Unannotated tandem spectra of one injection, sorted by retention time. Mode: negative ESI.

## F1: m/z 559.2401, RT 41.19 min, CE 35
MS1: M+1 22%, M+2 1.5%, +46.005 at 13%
main peaks: 205.177,367.271,499.266,517.262. other peaks: 427.296.

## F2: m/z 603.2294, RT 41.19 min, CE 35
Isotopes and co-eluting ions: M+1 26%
main peaks: 559.284. other peaks: 560.245.

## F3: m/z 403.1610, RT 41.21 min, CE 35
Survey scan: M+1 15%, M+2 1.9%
main peaks: 241.085,313.071,343.138. other peaks: 197.079,283.216,385.225.

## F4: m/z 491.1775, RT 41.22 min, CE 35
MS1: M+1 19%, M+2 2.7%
main peaks: 249.106,267.098,315.210,429.349,431.241,473.247. other peaks: 179.098,181.106,197.155,205.080,223.155,231.088,241.175,259.174,269.200,287.168,349.158,447.285,455.284.

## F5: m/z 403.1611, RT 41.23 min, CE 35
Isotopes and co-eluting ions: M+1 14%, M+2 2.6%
main peaks: 241.184,313.148,343.161. other peaks: 197.172,283.148,373.232,385.234.

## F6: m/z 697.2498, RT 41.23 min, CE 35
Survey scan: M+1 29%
main peaks: 281.141. other peaks: 237.219,524.167,667.544,679.296.

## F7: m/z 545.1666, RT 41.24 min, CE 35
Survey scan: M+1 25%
main peaks: 253.140,295.041,321.080,369.293,383.255,401.214,402.241,484.920,499.230,501.221,502.199,510.173,527.545,528.248. other peaks: 201.826,211.123,250.943,254.290,260.261,322.179,368.241,370.098,410.974,429.186,430.382,443.109,452.910,454.391,457.221,464.254,480.535,483.785,497.425,500.039,503.579,515.290.

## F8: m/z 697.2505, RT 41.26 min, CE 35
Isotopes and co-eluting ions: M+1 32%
main peaks: 281.124. other peaks: 237.231,524.246,679.263.

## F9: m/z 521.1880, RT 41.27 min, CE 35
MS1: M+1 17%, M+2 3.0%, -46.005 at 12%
main peaks: 359.131. other peaks: 197.099,269.063,299.168,503.304.

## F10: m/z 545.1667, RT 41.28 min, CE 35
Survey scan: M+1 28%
main peaks: 253.104,401.213. other peaks: 252.016,290.224,290.976,294.920,302.904,321.063,322.033,325.266,368.699,370.236,383.254,384.117,409.169,415.330,416.493,453.269,456.296,456.971,464.290,483.249,486.229,497.376,499.353,501.281,501.989,503.168,510.093,511.550,516.225,517.221,524.190,527.201,528.217,531.544.

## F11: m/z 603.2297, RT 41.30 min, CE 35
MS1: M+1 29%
main peaks: 559.300.

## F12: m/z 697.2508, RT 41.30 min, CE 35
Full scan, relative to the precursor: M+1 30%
main peaks: 281.227. other peaks: 237.127.

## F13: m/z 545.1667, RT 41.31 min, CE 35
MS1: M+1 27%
main peaks: 253.110,321.202,365.189,401.175,443.148,485.152,492.382,497.378,498.854,527.242,528.338. other peaks: 216.960,248.949,251.274,252.282,272.959,283.260,290.260,294.987,340.286,366.198,369.017,380.387,383.028,384.196,403.919,415.267,453.167,454.322,459.298,464.231,476.394,501.315,502.123,503.314,509.040.

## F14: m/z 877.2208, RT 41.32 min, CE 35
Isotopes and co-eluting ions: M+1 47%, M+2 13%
main peaks: 530.209,626.052,715.457,716.292,734.498,817.978,824.050,848.570,849.607,860.916. other peaks: 307.770,341.111,419.323,529.403,531.185,548.190,554.299,555.117,559.953,566.535,597.704,603.475,624.573,633.806,656.243,706.850,765.577,768.541,787.150,819.262,834.590,836.238,854.466,859.970,863.841,869.298.

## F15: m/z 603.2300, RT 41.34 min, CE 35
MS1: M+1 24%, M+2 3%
main peaks: 559.310.

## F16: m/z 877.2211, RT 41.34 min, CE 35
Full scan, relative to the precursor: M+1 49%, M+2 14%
main peaks: 342.209,404.385,405.331,618.985,625.692,655.593,715.277,716.171,812.064,834.275,835.382,848.558. other peaks: 341.403,383.096,419.299,462.456,463.544,488.322,529.468,530.376,547.828,566.564,626.386,634.321,638.458,657.463,665.370,732.381,765.174,795.582,814.505,815.318,819.357,842.432,861.278,862.166.

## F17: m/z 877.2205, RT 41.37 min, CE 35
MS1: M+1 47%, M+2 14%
main peaks: 341.211,384.209,529.285,548.421,553.269,554.422,624.727,626.151,716.178,860.379,861.490,863.570,869.451. other peaks: 267.192,273.161,325.220,329.337,342.237,370.267,404.324,423.436,488.010,565.574,616.102,635.243,650.825,656.512,668.354,699.618,717.372,793.442,834.564,848.559,849.911,855.576,864.337.

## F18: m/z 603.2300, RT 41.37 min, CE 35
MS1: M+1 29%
main peaks: 559.247.

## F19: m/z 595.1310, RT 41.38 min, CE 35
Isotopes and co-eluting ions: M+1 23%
main peaks: 371.115,397.106. other peaks: 173.019,197.113,223.109,265.200,291.190,327.103,353.109,389.142.

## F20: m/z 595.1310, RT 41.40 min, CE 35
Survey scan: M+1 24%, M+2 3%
main peaks: 327.179,371.198,389.199,397.091. other peaks: 172.957,190.973,197.068,223.149,269.224,353.202.

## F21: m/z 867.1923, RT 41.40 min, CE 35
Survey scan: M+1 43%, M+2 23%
main peaks: 415.282,669.502,728.469,805.552,823.390,832.497,845.529. other peaks: 705.191,787.450,802.738.

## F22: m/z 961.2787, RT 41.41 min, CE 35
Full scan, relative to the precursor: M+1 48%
main peaks: 545.207,773.968,793.494,799.694,844.636,846.421,888.946,942.579.

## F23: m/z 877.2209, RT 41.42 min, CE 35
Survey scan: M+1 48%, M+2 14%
main peaks: 268.996,341.258,594.810,627.521,715.383,739.303. other peaks: 369.139,461.236,481.437,505.235,547.188,553.329,622.126,625.180,631.997,633.355,790.708,817.114,857.295,859.127.

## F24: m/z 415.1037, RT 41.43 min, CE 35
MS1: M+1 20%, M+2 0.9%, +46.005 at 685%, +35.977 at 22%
main peaks: 253.089. other peaks: 252.114,295.146.

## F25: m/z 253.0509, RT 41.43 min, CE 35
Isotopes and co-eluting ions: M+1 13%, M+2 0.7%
main peaks: 197.113,208.065,209.093,223.057,224.104,225.060. other peaks: 117.065,132.081,134.993,179.997,181.148,183.198,185.017,195.182,196.177,198.024.

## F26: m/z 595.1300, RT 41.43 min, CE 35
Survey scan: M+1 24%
main peaks: 371.158,397.070. other peaks: 172.999,190.921,197.011,223.081,265.226,291.171,327.079,353.053,389.205.

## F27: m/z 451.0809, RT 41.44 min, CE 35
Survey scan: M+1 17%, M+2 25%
main peaks: 253.111.

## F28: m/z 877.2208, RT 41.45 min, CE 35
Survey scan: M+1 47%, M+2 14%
main peaks: 368.832,529.372,553.234,623.401,655.086,715.205,733.629. other peaks: 325.288,443.326,637.266,643.418,815.845,859.424.

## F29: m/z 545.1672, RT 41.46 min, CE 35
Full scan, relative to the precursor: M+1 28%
main peaks: 253.119. other peaks: 290.059,321.063,368.157,383.205,415.159,421.122,453.351,485.219,497.208,499.215,503.121,504.233,527.401.

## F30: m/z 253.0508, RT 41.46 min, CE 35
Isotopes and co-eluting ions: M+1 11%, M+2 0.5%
main peaks: 209.192,224.044,225.013. other peaks: 116.997,134.960,142.936,153.144,159.150,169.083,181.167,183.183,185.174,196.169,207.228,211.073,223.069,226.066.

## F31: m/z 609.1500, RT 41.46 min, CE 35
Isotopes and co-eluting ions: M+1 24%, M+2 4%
main peaks: 284.078,285.074,429.148. other peaks: 255.088,257.015,327.143,339.210,351.165,381.275,393.190,447.256,489.262.

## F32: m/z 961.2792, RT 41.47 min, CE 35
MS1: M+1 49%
main peaks: 521.383,655.696,805.393,832.501,917.986,931.508,943.870.

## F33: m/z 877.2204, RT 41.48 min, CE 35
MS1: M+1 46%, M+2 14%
main peaks: 267.253,355.209,529.388,547.113,551.503,553.057,565.981,595.278,623.262,715.333,813.387. other peaks: 367.082,384.869,459.759,559.458,602.101,622.343,655.231,656.204,845.551.

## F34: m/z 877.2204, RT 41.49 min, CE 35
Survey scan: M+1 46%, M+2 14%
main peaks: 341.147,530.265,547.148,553.253,626.171,655.087,715.062,716.303. other peaks: 325.293,326.090,329.321,367.398,383.267,385.306,403.008,404.253,453.182,487.245,529.215,548.398,554.195,565.561,596.310,624.979,656.316,702.340,734.544,749.393,777.173,791.950,824.393,848.079,854.625,860.333,863.774,869.031.

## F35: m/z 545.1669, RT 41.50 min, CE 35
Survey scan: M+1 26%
main peaks: 253.065. other peaks: 295.141,321.028,322.225,368.058,369.151,383.283,415.075,485.121,497.236,499.272,501.104,503.088,527.409.

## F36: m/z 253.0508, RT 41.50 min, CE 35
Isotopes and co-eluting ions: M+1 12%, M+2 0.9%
main peaks: 197.044,207.998,209.051,223.118,224.044,225.010. other peaks: 119.081,135.045,153.029,169.161,180.198,181.206,183.003,184.985,196.127,198.009,210.032,211.209,226.134,251.108.

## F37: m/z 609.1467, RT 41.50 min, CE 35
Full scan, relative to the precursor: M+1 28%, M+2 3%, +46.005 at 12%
main peaks: 284.094,285.057,429.182. other peaks: 255.095,257.084,283.151,327.102,381.286,393.142,447.199,489.181.

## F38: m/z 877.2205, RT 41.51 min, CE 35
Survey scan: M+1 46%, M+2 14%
main peaks: 529.326,547.307,553.306,715.150,716.279,863.650. other peaks: 323.212,341.251,382.937,386.060,458.031,505.114,530.254,536.149,548.349,554.212,565.398,566.368,623.310,625.179,655.322,656.343,690.768,734.041,762.881,788.396,834.497,855.765,856.489,858.413,859.499,860.378.

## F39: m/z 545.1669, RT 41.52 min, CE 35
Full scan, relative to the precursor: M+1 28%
main peaks: 253.143,321.148. other peaks: 251.043,290.030,295.085,367.711,369.227,415.109,456.158,485.229,497.366,499.101,500.492.

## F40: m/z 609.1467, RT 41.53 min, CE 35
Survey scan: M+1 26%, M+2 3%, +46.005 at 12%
main peaks: 284.058,285.062,429.226. other peaks: 255.110,257.117,283.210,327.213,339.125,381.216,393.263,411.166,447.236,489.238.

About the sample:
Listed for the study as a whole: food metagenome, blank sample
MS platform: LTQ-FT (Thermo Fisher Scientific)
Sample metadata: food: Tofu; organism: food metagenome
Title: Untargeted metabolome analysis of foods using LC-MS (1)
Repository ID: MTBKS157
